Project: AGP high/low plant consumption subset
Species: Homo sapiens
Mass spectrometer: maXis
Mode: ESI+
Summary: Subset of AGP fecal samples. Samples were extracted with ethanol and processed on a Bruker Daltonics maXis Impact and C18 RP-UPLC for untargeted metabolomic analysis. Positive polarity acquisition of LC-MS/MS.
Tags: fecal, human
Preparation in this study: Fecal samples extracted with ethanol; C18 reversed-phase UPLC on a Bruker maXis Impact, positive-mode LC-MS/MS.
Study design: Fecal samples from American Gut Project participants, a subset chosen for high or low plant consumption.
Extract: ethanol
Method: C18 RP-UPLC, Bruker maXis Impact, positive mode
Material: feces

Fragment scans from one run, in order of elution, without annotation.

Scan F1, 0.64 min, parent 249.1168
{"MZ": [82.065,95.085,101.019,114.954,120.059,124.988,134.991,136.076,142.955,147.982,154.029,160.064,163.026,183.079,185.926,201.862,202.081,211.061,213.083,227.105,232.143,249.117],
 "h": [8,6,4,4,6,3,3,6,7,4,6,6,4,6,4,4,5,4,4,10,3,100]}

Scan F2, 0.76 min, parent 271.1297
{"MZ": [87.044,95.083,107.045,116.984,126.058,128.064,128.103,130.063,144.077,161.012,161.069,163.026,169.990,189.044,194.995,196.090,197.065,202.007,206.195,207.052,230.065,233.070,249.115,250.001,251.081,252.022,252.237,271.130],
 "h": [3,2,3,3,3,3,2,3,3,2,3,5,2,3,2,2,2,2,2,9,2,11,6,3,11,2,3,100]}

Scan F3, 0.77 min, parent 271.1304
{"MZ": [91.052,123.055,127.051,140.070,143.005,145.017,157.032,161.066,162.071,180.993,181.041,189.043,194.998,204.149,205.096,207.052,207.084,207.116,213.051,219.123,223.088,225.061,233.072,234.070,242.924,249.118,251.086,271.129],
 "h": [4,4,4,3,4,3,4,13,3,3,6,5,3,3,11,10,4,3,5,5,3,3,5,3,4,7,4,100]}

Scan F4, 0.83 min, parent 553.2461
{"MZ": [89.059,104.045,131.070,134.093,135.974,164.963,196.007,207.056,270.327,283.045,319.934,320.918,324.138,366.290,384.184,437.241,438.243,459.277,465.368,476.227,477.260,482.000,495.243,496.244,497.243,519.502,551.095,553.247],
 "h": [1,1,1,1,1,1,1,1,1,1,1,1,1,1,1,8,1,1,1,1,1,1,26,5,1,1,1,100]}

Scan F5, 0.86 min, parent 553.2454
{"MZ": [87.042,95.081,103.036,131.075,133.084,134.089,143.070,179.000,201.117,225.074,227.199,302.115,322.880,324.016,326.207,330.743,353.921,375.197,423.102,426.730,437.236,438.234,472.029,473.106,495.240,495.802,496.243,553.247],
 "h": [1,1,1,2,1,1,1,1,1,2,1,1,1,1,1,1,1,1,1,1,9,2,1,1,30,1,5,100]}

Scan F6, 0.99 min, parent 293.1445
{"MZ": [113.963,119.084,120.046,122.097,148.053,148.984,158.927,160.018,161.061,163.024,175.147,177.113,189.027,190.051,207.056,213.039,220.976,222.061,225.066,229.894,249.112,251.076,253.064,262.113,271.029,274.173,277.092,293.144],
 "h": [3,4,5,4,5,4,6,7,5,13,3,4,4,6,10,7,5,3,5,5,5,4,5,4,4,4,5,100]}

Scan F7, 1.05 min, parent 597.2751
{"MZ": [90.063,115.056,192.102,199.095,227.097,253.881,259.987,275.100,293.015,314.150,322.834,363.955,423.088,453.198,481.264,482.258,483.259,514.912,539.265,540.216,540.272,549.714,556.201,561.772,590.090,594.364,594.412,597.273],
 "h": [2,3,1,2,2,2,2,2,1,1,1,2,2,2,8,2,1,2,28,1,8,1,2,2,1,2,1,100]}

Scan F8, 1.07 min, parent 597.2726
{"MZ": [90.065,91.065,133.071,164.037,177.119,183.166,195.013,259.113,301.914,317.103,332.954,336.088,339.804,353.208,369.202,417.891,421.876,457.701,481.254,481.304,482.274,527.304,539.271,540.269,567.977,594.370,594.403,597.273],
 "h": [1,1,1,1,1,2,1,1,1,2,1,1,1,1,1,1,1,2,4,2,3,1,25,11,1,2,2,100]}

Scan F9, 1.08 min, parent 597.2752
{"MZ": [89.059,111.958,118.988,123.117,124.078,133.085,147.066,149.057,165.110,215.014,221.144,239.000,287.150,346.761,352.130,373.173,429.056,429.962,481.266,496.264,497.430,529.415,537.973,539.270,540.275,541.270,562.934,597.273],
 "h": [1,2,1,2,1,3,2,2,2,1,2,2,2,1,2,2,3,2,5,2,2,1,2,34,5,4,2,100]}

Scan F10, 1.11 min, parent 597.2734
{"MZ": [83.025,87.043,133.087,166.053,178.119,206.830,237.130,294.907,299.070,302.127,355.198,399.850,474.466,481.263,482.265,536.790,539.163,539.203,539.263,540.270,546.731,549.267,559.674,571.148,577.303,591.876,595.369,597.271],
 "h": [2,3,2,1,2,1,2,1,1,1,1,1,2,8,2,1,1,2,20,8,1,1,1,1,1,1,2,100]}

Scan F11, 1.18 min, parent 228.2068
{"MZ": [97.961,97.972,105.937,109.063,131.083,136.959,141.955,145.930,146.958,163.950,166.068,167.117,181.950,186.952,187.003,204.963,205.944,206.044,209.117],
 "h": [12,16,17,15,12,14,13,14,10,15,21,12,100,17,14,48,5,8,16]}

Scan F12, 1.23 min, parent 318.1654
{"MZ": [89.057,120.049,132.961,133.087,150.966,156.120,158.085,165.062,166.014,176.037,179.062,184.081,199.066,217.155,221.915,222.016,227.118,233.086,250.037,251.919,255.226,262.882,293.887,301.153,305.104,311.909,316.127,318.166],
 "h": [6,6,7,18,4,3,5,6,5,5,6,4,7,5,4,4,8,7,5,4,4,4,4,5,4,4,4,100]}

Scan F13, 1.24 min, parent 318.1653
{"MZ": [80.050,89.058,102.070,104.984,107.071,124.084,130.070,133.090,134.084,140.082,148.071,166.114,173.068,174.908,177.102,187.078,210.054,233.881,247.024,248.892,250.908,256.226,289.066,293.908,300.901,316.161,316.657,318.166],
 "h": [6,18,6,4,6,5,4,14,3,4,5,6,6,5,5,4,4,4,4,5,4,5,4,5,5,5,5,100]}

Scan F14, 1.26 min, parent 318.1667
{"MZ": [87.046,89.059,113.074,116.986,130.067,131.072,133.092,149.012,158.064,175.148,186.996,217.065,220.158,221.132,228.929,243.179,255.226,263.888,275.019,279.104,286.888,292.934,294.075,295.078,315.906,316.158,316.663,318.164],
 "h": [8,8,5,6,3,4,7,5,4,4,3,5,6,6,7,8,7,3,5,4,2,5,5,4,3,17,6,100]}

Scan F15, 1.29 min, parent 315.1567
{"MZ": [79.054,86.097,89.058,144.077,160.055,161.067,163.025,163.097,181.038,189.044,196.073,208.073,218.101,249.190,251.082,251.120,251.910,258.101,271.133,275.079,276.116,277.099,285.120,291.899,293.118,298.079,313.225,315.158],
 "h": [3,6,10,6,4,4,4,4,11,4,4,3,4,3,9,3,3,3,4,3,4,6,3,3,6,4,5,100]}

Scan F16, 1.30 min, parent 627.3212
{"MZ": [133.083,207.118,227.045,289.034,311.044,357.155,407.187,417.156,422.922,448.172,448.228,450.910,451.820,466.775,468.981,489.134,501.222,517.890,526.284,555.599,557.633,569.314,569.584,570.327,571.283,584.921,624.313,627.321],
 "h": [2,2,1,2,1,1,1,2,2,1,1,2,1,1,1,1,1,1,1,1,1,22,1,3,1,2,2,100]}

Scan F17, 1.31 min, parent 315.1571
{"MZ": [87.044,89.060,107.070,109.106,126.036,133.088,139.077,161.065,163.027,168.101,174.035,174.070,181.038,183.152,189.005,196.086,199.104,207.050,220.905,221.142,233.068,251.077,259.012,278.177,281.254,295.108,313.240,315.157],
 "h": [5,7,3,3,2,3,2,6,3,2,3,3,6,3,4,7,3,3,4,3,4,5,3,4,3,3,3,100]}

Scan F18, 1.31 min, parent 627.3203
{"MZ": [79.058,148.067,152.993,154.059,177.111,184.930,233.057,274.014,309.947,324.045,334.090,356.841,373.746,460.035,479.472,491.855,561.270,569.237,569.316,570.334,575.610,583.312,607.175,614.140,620.677,624.376,625.653,627.323],
 "h": [2,2,3,2,2,2,2,2,2,1,2,1,2,2,2,3,2,1,24,5,1,2,2,1,2,2,2,100]}

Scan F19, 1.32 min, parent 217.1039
{"MZ": [88.072,151.977,152.153,155.069,169.949,171.037,183.152,187.002,188.976,192.979,202.137,207.871,214.113,217.105],
 "h": [9,9,5,9,4,6,11,7,10,8,6,3,12,100]}

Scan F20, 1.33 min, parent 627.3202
{"MZ": [104.042,227.127,233.975,276.005,288.042,302.947,315.082,337.197,380.103,382.062,389.195,402.452,406.736,412.884,430.409,434.214,434.848,504.801,525.292,541.012,549.854,569.313,570.318,571.334,581.983,624.400,625.206,627.319],
 "h": [2,2,2,1,1,1,1,2,1,1,3,1,2,1,1,2,2,2,1,2,1,18,7,3,2,1,1,100]}

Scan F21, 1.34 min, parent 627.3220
{"MZ": [103.037,133.089,138.980,269.016,277.097,323.141,339.221,354.826,357.241,388.923,400.950,421.004,448.209,462.032,471.902,497.930,525.298,549.787,551.091,568.858,569.272,569.315,570.314,571.328,593.689,610.326,624.394,627.320],
 "h": [2,1,1,1,1,1,1,1,1,1,1,1,1,1,1,1,1,1,1,1,2,17,3,1,1,1,1,100]}

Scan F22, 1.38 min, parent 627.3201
{"MZ": [96.085,133.083,144.077,148.071,155.078,185.974,205.129,248.949,249.901,253.037,266.018,309.131,347.154,394.811,411.886,414.950,425.786,431.051,446.050,460.818,463.012,463.055,569.236,569.311,570.312,571.325,607.354,627.318],
 "h": [1,1,1,1,1,1,1,1,1,1,1,1,1,1,1,1,1,1,1,1,1,1,1,15,3,1,1,100]}

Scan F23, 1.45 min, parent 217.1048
{"MZ": [113.967,143.126,143.971,151.934,167.108,194.944,198.179,207.053,217.104],
 "h": [6,11,6,4,11,7,13,12,100]}

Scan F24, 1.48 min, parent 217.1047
{"MZ": [115.038,140.991,192.997,193.107],
 "h": [66,100,59,27]}

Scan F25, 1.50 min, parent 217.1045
{"MZ": [131.001,162.921,217.102],
 "h": [13,16,100]}

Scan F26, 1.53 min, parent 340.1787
{"MZ": [83.085,89.058,124.081,133.085,144.073,180.920,186.136,199.129,228.120,233.098,252.979,255.314,257.959,263.978,264.908,267.021,268.047,271.858,283.031,288.882,298.053,330.212,331.220,338.168,340.178],
 "h": [4,9,10,14,9,4,4,5,5,6,4,3,5,3,6,6,4,7,3,3,4,5,5,5,100]}

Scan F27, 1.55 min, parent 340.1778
{"MZ": [80.054,89.060,117.089,124.081,144.111,165.907,171.135,171.859,197.098,198.934,201.116,253.051,254.167,277.090,292.910,293.043,293.854,296.168,305.069,306.382,315.889,334.002,337.896,340.178],
 "h": [6,16,4,4,6,4,3,3,3,5,7,2,4,4,5,4,5,5,5,4,3,3,5,100]}

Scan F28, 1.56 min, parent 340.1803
{"MZ": [83.088,89.060,116.971,118.071,119.062,123.123,131.061,133.019,145.017,157.021,159.966,163.979,177.105,178.115,185.894,194.078,196.109,203.040,203.894,235.122,269.954,270.041,271.902,296.049,316.876,338.171,338.674,340.177],
 "h": [2,15,3,3,3,3,3,3,3,5,6,4,4,2,4,4,4,4,3,4,3,3,3,3,2,10,2,100]}

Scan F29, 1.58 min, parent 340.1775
{"MZ": [83.086,88.965,89.060,90.068,91.057,124.088,133.084,139.990,193.124,227.130,235.069,243.895,247.847,252.856,259.866,265.874,288.998,311.191,313.923,316.028,320.875,326.917,331.220,332.785,333.172,338.171,338.672,340.179],
 "h": [3,2,11,4,3,3,11,3,4,2,2,5,2,3,2,3,2,4,5,3,2,2,2,3,2,5,4,100]}

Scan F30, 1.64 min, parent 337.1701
{"MZ": [89.062,91.055,107.072,112.078,130.088,135.015,137.966,153.006,160.078,161.060,166.089,168.186,175.096,188.100,196.081,198.973,205.062,210.932,251.074,277.095,290.090,295.126,297.121,299.112,303.106,321.124,335.166,337.171],
 "h": [51,10,15,10,12,9,9,9,11,10,21,13,14,10,12,9,10,10,18,15,10,13,9,11,9,13,20,100]}
